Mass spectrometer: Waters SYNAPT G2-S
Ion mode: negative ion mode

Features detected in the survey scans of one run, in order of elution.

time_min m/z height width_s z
5.79 387.166 4.0e3 15 1
5.85 271.061 1.4e5 17 -
5.85 360.149 5.3e4 17 1
5.85 291.145 4.6e3 15 -
5.85 404.174 4.6e3 20 1
5.91 351.055 8.5e4 20 1
5.91 387.202 5.4e4 12 1
5.91 377.070 4.0e4 15 -
5.91 337.039 2.4e4 20 1
5.91 507.151 1.3e4 12 -
5.91 431.192 7.0e3 29 -
5.91 409.187 6.5e3 15 -
5.91 332.118 3.7e3 12 -
5.91 364.997 3.6e3 20 1
5.91 283.062 3.4e3 12 -
5.91 250.112 2.7e3 15 -
5.99 358.133 1.0e4 12 1
5.99 513.071 4.7e3 66 1
5.99 525.034 4.4e3 61 -
5.99 455.190 3.9e3 12 -
5.99 553.102 3.2e3 29 1
5.99 196.098 2.6e3 44 -
5.99 489.104 2.5e3 25 -
6.05 389.218 1.0e5 25 -
6.05 413.218 2.2e4 17 -
6.05 385.187 1.2e4 29 1
6.05 373.187 1.1e4 25 -
6.05 388.179 7.3e3 25 -
6.05 495.224 5.7e3 25 -
6.05 457.205 5.6e3 25 -
6.05 375.203 4.3e3 22 -
6.05 241.145 3.7e3 32 -
6.05 240.125 3.6e3 32 -
6.05 445.245 3.2e3 46 1
6.05 273.171 2.7e3 22 -
6.05 367.049 2.5e3 29 -
6.13 269.046 8.1e4 17 1
6.13 441.175 2.3e3 24 -
6.19 267.030 2.4e3 20 -
6.19 381.158 2.4e3 21 -
6.27 360.149 5.7e4 12 -
6.27 286.166 4.4e4 21 -
6.27 401.218 4.2e4 21 -
6.27 431.229 1.8e4 24 -
6.27 242.140 1.4e4 29 -
6.27 401.182 9.8e3 21 -
6.27 271.155 3.3e3 21 -
6.27 362.146 3.2e3 36 -
6.33 353.034 8.2e4 17 1
6.33 303.145 7.6e4 21 -
6.33 331.140 3.7e4 34 -
6.33 273.077 2.7e4 25 1
6.33 459.094 2.0e4 12 -
6.33 429.177 1.3e4 25 -
6.33 175.025 1.1e4 17 -
6.33 113.025 9.4e3 17 -
6.33 419.229 9.3e3 17 1
6.33 200.129 5.3e3 37 -
6.33 301.202 3.5e3 25 -
6.39 356.154 2.2e4 12 1
6.39 387.166 1.2e4 20 -
6.39 375.203 4.9e3 16 -
6.39 267.124 3.0e3 16 -
6.39 359.171 2.6e3 20 -
6.39 417.212 2.3e3 91 -
6.47 415.197 2.7e5 17 1
6.47 302.107 3.8e4 12 -
6.47 392.135 2.8e4 20 -
6.47 290.143 1.2e4 32 -
6.47 535.146 9.9e3 17 -
6.47 299.096 4.8e3 22 -
6.47 348.148 4.0e3 17 -
6.47 437.179 3.8e3 17 -
6.47 447.208 3.3e3 34 -
6.47 411.202 3.0e3 53 1
6.47 289.021 2.7e3 17 -
6.47 551.174 2.3e3 29 -
6.53 363.018 1.3e4 12 1
6.53 215.129 7.8e3 20 -
6.53 275.005 7.4e3 17 1
6.53 253.144 6.1e3 17 -
6.53 358.132 5.9e3 20 -
6.53 427.197 4.4e3 32 1
6.53 256.155 2.8e3 20 -
6.61 329.160 7.5e4 17 1
6.61 305.160 2.6e4 22 -
6.61 401.181 1.9e4 20 -
6.61 415.233 1.5e4 17 -
6.61 199.134 8.7e3 17 -
6.61 383.171 8.6e3 29 1
6.61 419.228 8.5e3 17 -
6.61 157.087 6.2e3 17 -
6.61 397.148 5.1e3 22 -
6.61 225.113 3.6e3 17 -
6.61 319.122 2.9e3 17 -
6.61 362.164 2.5e3 29 -
6.67 387.202 1.1e5 17 1
6.67 413.218 1.3e4 25 1
6.67 455.190 8.0e3 20 -
6.67 227.129 5.3e3 20 -
6.67 224.130 5.2e3 20 -
6.67 201.113 5.1e3 13 -
6.67 507.151 4.4e3 13 -
6.67 285.040 2.8e3 17 -
6.67 193.036 2.6e3 49 -
6.67 443.192 2.4e3 34 -
6.75 379.013 4.7e4 16 1
6.75 401.218 3.2e4 34 -
6.75 233.095 3.0e4 12 -
6.75 481.207 2.7e4 16 -
6.75 299.056 2.5e4 16 1
6.75 288.128 1.3e4 16 -
6.75 407.008 6.7e3 16 -
6.75 284.032 5.4e3 20 -
6.75 265.144 5.4e3 16 -
6.75 275.129 3.6e3 34 -
6.75 425.181 3.5e3 25 -
6.81 212.129 1.1e4 29 -
6.81 268.156 6.4e3 17 -
6.81 429.213 6.3e3 17 -
6.81 405.264 2.9e3 25 -
6.81 294.171 2.5e3 25 -
6.81 345.155 2.5e3 25 -
6.87 316.122 4.5e5 16 1
6.87 347.023 4.2e4 12 -
6.87 267.066 3.5e4 12 -
6.87 379.176 2.3e4 16 1
6.87 255.160 1.4e4 16 -
6.87 317.160 8.9e3 12 -
6.87 403.233 7.8e3 16 1
6.87 314.107 7.4e3 12 -
6.87 380.974 5.9e3 16 -
6.87 207.070 5.4e3 16 -
6.87 269.082 4.1e3 20 -
6.87 404.174 3.5e3 12 -
6.87 242.140 2.9e3 25 -
6.87 346.169 2.7e3 58 -
6.87 409.186 2.5e3 37 -
6.87 300.126 2.4e3 20 -
6.87 229.145 2.3e3 25 -
6.95 329.233 1.1e4 20 -
6.95 399.202 9.5e3 20 -
6.95 226.145 8.7e3 17 -
7.01 327.218 2.9e3 17 -
7.01 429.249 2.9e3 25 -
7.09 277.144 2.5e4 41 -
7.09 238.145 9.2e3 17 -
7.09 253.145 7.6e3 17 1
7.09 515.287 5.9e3 20 -
7.15 393.192 1.5e4 17 1
7.15 328.122 1.2e4 22 -
7.15 309.101 1.2e4 20 1
7.15 290.143 4.4e3 29 -
7.15 319.176 2.3e3 13 -
7.23 365.033 1.5e4 15 1
7.23 225.150 1.2e4 15 -
7.23 266.140 1.0e4 15 -
7.23 285.077 1.0e4 12 -
7.23 363.181 8.4e3 24 1
7.23 295.155 3.6e3 20 -
7.23 183.103 3.2e3 24 -
7.23 250.145 2.7e3 20 -
7.35 283.061 2.3e4 15 -
7.35 226.145 6.8e3 12 -
7.35 293.139 4.5e3 29 1
7.35 252.160 4.0e3 15 -
7.35 237.113 3.1e3 15 -
7.35 240.161 2.8e3 15 -
7.43 251.129 3.7e4 17 -
7.43 264.124 7.0e3 20 -
7.43 351.054 4.8e3 17 -
7.43 319.117 2.5e3 25 -
7.56 363.018 1.4e4 17 1
7.62 335.060 9.3e4 13 1
7.62 342.138 1.4e4 24 1
7.62 333.171 4.5e3 20 1
7.70 529.066 4.0e3 139 -
7.70 361.078 3.1e3 15 -
7.70 365.197 2.7e3 57 1
7.76 330.138 5.1e4 17 1
7.76 346.169 3.4e4 17 1
7.76 209.085 4.6e3 20 -
7.90 702.280 3.4e3 24 1
7.96 265.148 8.4e4 17 1
7.96 307.155 4.2e3 24 -
7.96 313.238 3.8e3 17 -
7.96 498.290 3.0e3 17 1
8.04 351.181 6.1e3 20 1
8.04 251.129 5.0e3 20 1
8.04 335.186 3.2e3 25 -
8.04 791.386 3.2e3 90 -
8.17 297.153 6.4e4 24 1
8.17 793.400 2.3e3 72 1
8.23 344.154 7.9e5 20 1
8.23 412.141 1.6e4 20 1
8.23 315.254 4.6e3 25 -
8.23 249.113 2.8e3 17 -
8.37 363.181 3.4e3 28 -
8.43 476.279 3.7e4 20 -
8.43 295.228 8.2e3 17 -
